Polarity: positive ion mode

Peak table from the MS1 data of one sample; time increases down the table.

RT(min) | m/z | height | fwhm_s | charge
16.25 | 559.509 | 1.9e1 | 4 | -
16.25 | 654.595 | 1.6e1 | 7 | -
16.25 | 481.446 | 1.3e1 | 5 | -
16.25 | 543.557 | 6.5e0 | 4 | -
16.26 | 638.659 | 4.0e1 | 7 | -
16.26 | 633.622 | 3.9e1 | 6 | -
16.26 | 574.544 | 2.9e1 | 3 | -
16.26 | 494.478 | 2.2e1 | 4 | -
16.26 | 730.710 | 1.7e1 | 4 | -
16.26 | 927.255 | 1.5e1 | 4 | -
16.27 | 650.658 | 4.8e1 | 3 | -
16.27 | 602.563 | 3.9e1 | 11 | -
16.27 | 623.624 | 2.8e1 | 4 | -
16.27 | 561.508 | 2.4e1 | 4 | -
16.27 | 629.585 | 2.3e1 | 7 | -
16.27 | 468.447 | 1.3e1 | 4 | -
16.28 | 554.571 | 4.8e1 | 6 | -
16.28 | 591.560 | 3.9e1 | 16 | -
16.28 | 686.663 | 2.0e1 | 4 | -
16.28 | 691.705 | 1.5e1 | 3 | -
16.28 | 170.097 | 1.5e1 | 12 | -
16.29 | 553.552 | 3.2e1 | 6 | -
16.29 | 539.537 | 2.4e1 | 3 | -
16.29 | 760.755 | 1.2e1 | 4 | -
16.29 | 588.544 | 4.5e1 | 8 | -
16.29 | 549.521 | 3.0e1 | 3 | -
16.29 | 670.640 | 2.6e1 | 4 | -
16.29 | 631.597 | 2.5e1 | 6 | -
16.29 | 509.484 | 2.3e1 | 6 | -
16.29 | 484.489 | 1.6e1 | 5 | -
16.29 | 495.473 | 1.5e1 | 9 | -
16.30 | 662.662 | 4.4e1 | 7 | -
16.30 | 551.536 | 3.7e1 | 7 | -
16.30 | 672.647 | 3.2e1 | 9 | -
16.30 | 625.652 | 1.9e1 | 3 | -
16.31 | 630.593 | 3.6e1 | 7 | -
16.31 | 617.584 | 3.2e1 | 4 | -
16.31 | 136.026 | 3.2e1 | 13 | -
16.31 | 656.604 | 2.8e1 | 7 | -
16.31 | 492.460 | 1.7e1 | 6 | -
16.31 | 530.459 | 1.5e1 | 7 | -
16.31 | 500.532 | 1.3e1 | 6 | -
16.32 | 601.524 | 2.2e1 | 5 | -
16.32 | 728.700 | 1.4e1 | 6 | -
16.32 | 625.557 | 1.3e1 | 2 | -
16.32 | 101.507 | 9.3e0 | 6 | -
16.33 | 648.634 | 4.4e1 | 8 | -
16.33 | 579.570 | 4.2e1 | 3 | -
16.33 | 184.990 | 2.7e1 | 9 | -
16.33 | 577.543 | 2.7e1 | 3 | -
16.33 | 631.583 | 2.5e1 | 4 | -
16.33 | 284.297 | 1.2e1 | 6 | -
16.33 | 147.936 | 1.0e1 | 7 | -
16.34 | 650.646 | 4.6e1 | 7 | -
16.34 | 526.532 | 4.0e1 | 10 | -
16.34 | 510.509 | 3.7e1 | 5 | -
16.34 | 593.583 | 3.4e1 | 6 | -
16.34 | 560.510 | 3.0e1 | 5 | -
16.34 | 691.668 | 2.5e1 | 5 | -
16.34 | 391.294 | 1.6e1 | 10 | -
16.35 | 554.571 | 4.6e1 | 4 | -
16.35 | 536.516 | 4.1e1 | 15 | -
16.35 | 565.557 | 3.6e1 | 7 | -
16.35 | 384.350 | 1.1e1 | 5 | -
16.35 | 282.231 | 7.1e0 | 4 | -
16.35 | 100.018 | 7.1e0 | 3 | -
16.35 | 628.565 | 2.9e1 | 5 | -
16.35 | 573.499 | 2.1e1 | 5 | -
16.35 | 339.349 | 1.7e1 | 3 | -
16.35 | 494.806 | 7.1e0 | 4 | -
16.36 | 604.586 | 4.8e1 | 6 | -
16.36 | 562.541 | 3.9e1 | 4 | -
16.36 | 143.964 | 3.6e1 | 8 | -
16.36 | 454.443 | 9.1e0 | 4 | -
16.37 | 574.530 | 3.7e1 | 9 | -
16.37 | 672.654 | 3.4e1 | 5 | -
16.37 | 589.537 | 3.3e1 | 6 | -
16.37 | 652.678 | 3.1e1 | 3 | -
16.37 | 690.682 | 3.0e1 | 4 | -
16.37 | 549.515 | 2.3e1 | 3 | -
16.37 | 675.666 | 2.0e1 | 4 | -
16.37 | 171.150 | 1.6e1 | 5 | -
16.38 | 587.523 | 2.7e1 | 6 | -
16.38 | 229.144 | 1.5e1 | 5 | -
16.38 | 480.456 | 1.4e1 | 6 | -
16.39 | 577.553 | 4.2e1 | 7 | -
16.39 | 581.585 | 3.7e1 | 7 | -
16.39 | 588.549 | 3.5e1 | 3 | -
16.39 | 103.958 | 3.3e1 | 13 | -
16.39 | 555.562 | 2.2e1 | 5 | -
16.40 | 146.985 | 4.5e1 | 37 | -
16.40 | 535.506 | 2.3e1 | 6 | -
16.40 | 505.441 | 1.8e1 | 2 | -
16.40 | 612.562 | 2.6e1 | 3 | -
16.40 | 726.673 | 1.5e1 | 3 | -
16.40 | 625.218 | 1.5e1 | 4 | -
16.40 | 494.474 | 1.5e1 | 5 | -
16.40 | 113.018 | 1.0e1 | 4 | -
16.41 | 616.583 | 4.4e1 | 13 | -
16.41 | 602.571 | 3.9e1 | 7 | -
16.41 | 563.549 | 3.6e1 | 4 | -
16.41 | 619.594 | 3.5e1 | 4 | -
16.41 | 567.564 | 3.2e1 | 7 | -
16.41 | 614.572 | 2.7e1 | 5 | -
16.41 | 714.688 | 2.3e1 | 6 | -
16.41 | 514.542 | 1.4e1 | 4 | -
16.41 | 627.674 | 9.1e0 | 5 | -
16.42 | 541.547 | 2.0e1 | 13 | -
16.42 | 697.663 | 1.6e1 | 7 | -
16.43 | 565.546 | 3.3e1 | 6 | -
16.43 | 635.631 | 3.1e1 | 7 | -
16.43 | 549.504 | 2.6e1 | 4 | -
16.43 | 500.519 | 1.3e1 | 5 | -
16.43 | 257.136 | 9.1e0 | 5 | -
16.43 | 228.208 | 7.1e0 | 4 | -
16.44 | 520.479 | 2.9e1 | 7 | -
16.44 | 537.520 | 2.7e1 | 6 | -
16.44 | 510.502 | 2.4e1 | 4 | -
16.44 | 627.554 | 1.9e1 | 4 | -
16.44 | 477.402 | 1.4e1 | 5 | -
16.44 | 142.993 | 7.7e0 | 9 | -
16.45 | 579.561 | 3.3e1 | 6 | -
16.45 | 664.682 | 3.2e1 | 7 | -
16.45 | 639.212 | 1.8e1 | 6 | -
16.45 | 503.432 | 1.7e1 | 7 | -
16.45 | 142.098 | 1.2e1 | 8 | -
16.46 | 596.606 | 4.9e1 | 10 | -
16.46 | 575.533 | 3.6e1 | 5 | -
16.46 | 621.606 | 3.6e1 | 5 | -
16.46 | 637.649 | 2.6e1 | 7 | -
16.46 | 638.225 | 2.0e1 | 4 | -
16.46 | 570.603 | 1.9e1 | 5 | -
16.46 | 704.707 | 2.5e1 | 3 | -
16.46 | 413.272 | 2.3e1 | 7 | -
16.46 | 519.471 | 1.6e1 | 6 | -
16.46 | 515.429 | 1.3e1 | 4 | -
16.46 | 149.026 | 1.2e1 | 5 | -
16.47 | 146.982 | 3.8e1 | 12 | -
16.47 | 136.023 | 2.9e1 | 10 | -
16.47 | 496.485 | 2.6e1 | 4 | -
16.47 | 672.655 | 2.4e1 | 5 | -
16.47 | 587.519 | 2.0e1 | 5 | -
16.47 | 141.994 | 1.6e1 | 5 | -
16.47 | 770.756 | 9.1e0 | 3 | -
16.47 | 100.017 | 8.1e0 | 7 | -
16.48 | 563.538 | 2.5e1 | 5 | -
16.48 | 638.209 | 2.5e1 | 4 | -
16.48 | 626.202 | 1.1e1 | 5 | -
16.49 | 583.605 | 2.2e1 | 6 | -
16.49 | 599.526 | 1.8e1 | 5 | -
16.49 | 171.151 | 1.4e1 | 9 | -
16.49 | 625.205 | 1.4e1 | 3 | -
16.50 | 540.547 | 3.3e1 | 16 | -
16.50 | 619.602 | 3.1e1 | 7 | -
16.50 | 637.635 | 2.7e1 | 3 | -
16.50 | 574.545 | 2.6e1 | 5 | -
16.51 | 636.652 | 4.5e1 | 8 | -
16.51 | 612.190 | 3.9e1 | 6 | -
16.51 | 644.615 | 3.4e1 | 6 | -
16.51 | 535.497 | 2.8e1 | 5 | -
16.51 | 518.475 | 1.5e1 | 7 | -
16.51 | 158.966 | 1.0e1 | 4 | -
16.51 | 582.592 | 5.0e1 | 13 | -
16.51 | 600.555 | 2.9e1 | 4 | -
16.51 | 692.710 | 2.3e1 | 3 | -
16.51 | 533.474 | 2.0e1 | 4 | -
16.51 | 140.997 | 2.0e1 | 6 | -
16.52 | 590.559 | 3.9e1 | 4 | -
16.52 | 103.960 | 3.5e1 | 7 | -
16.52 | 674.656 | 3.2e1 | 8 | -
16.52 | 635.612 | 2.8e1 | 2 | -
16.52 | 656.629 | 2.6e1 | 3 | -
16.52 | 243.889 | 1.6e1 | 4 | -
16.52 | 527.426 | 1.0e1 | 4 | -
16.53 | 607.597 | 4.1e1 | 10 | -
16.53 | 595.594 | 3.2e1 | 4 | -
16.53 | 589.554 | 2.7e1 | 5 | -
16.53 | 586.537 | 2.6e1 | 9 | -
16.53 | 478.429 | 8.5e0 | 4 | -
16.54 | 610.623 | 5.0e1 | 7 | -
16.54 | 555.575 | 1.9e1 | 6 | -
16.54 | 689.679 | 1.5e1 | 4 | -
16.54 | 393.308 | 9.1e0 | 4 | -
16.55 | 526.533 | 3.4e1 | 5 | -
16.55 | 413.278 | 2.2e1 | 3 | -
16.55 | 585.518 | 1.4e1 | 5 | -
16.55 | 339.356 | 1.1e1 | 5 | -
16.56 | 576.557 | 4.4e1 | 5 | -
16.56 | 548.518 | 3.4e1 | 3 | -
16.56 | 105.959 | 1.4e1 | 5 | -
16.56 | 145.955 | 9.9e0 | 8 | -
16.57 | 629.561 | 2.1e1 | 6 | -
16.57 | 728.679 | 2.0e1 | 3 | -
16.57 | 506.458 | 1.5e1 | 5 | -
16.57 | 645.613 | 2.8e1 | 5 | -
16.57 | 143.965 | 2.4e1 | 6 | -
16.57 | 572.523 | 2.0e1 | 7 | -
16.57 | 599.519 | 1.9e1 | 5 | -
16.57 | 544.470 | 1.3e1 | 5 | -
16.57 | 443.344 | 1.1e1 | 3 | -
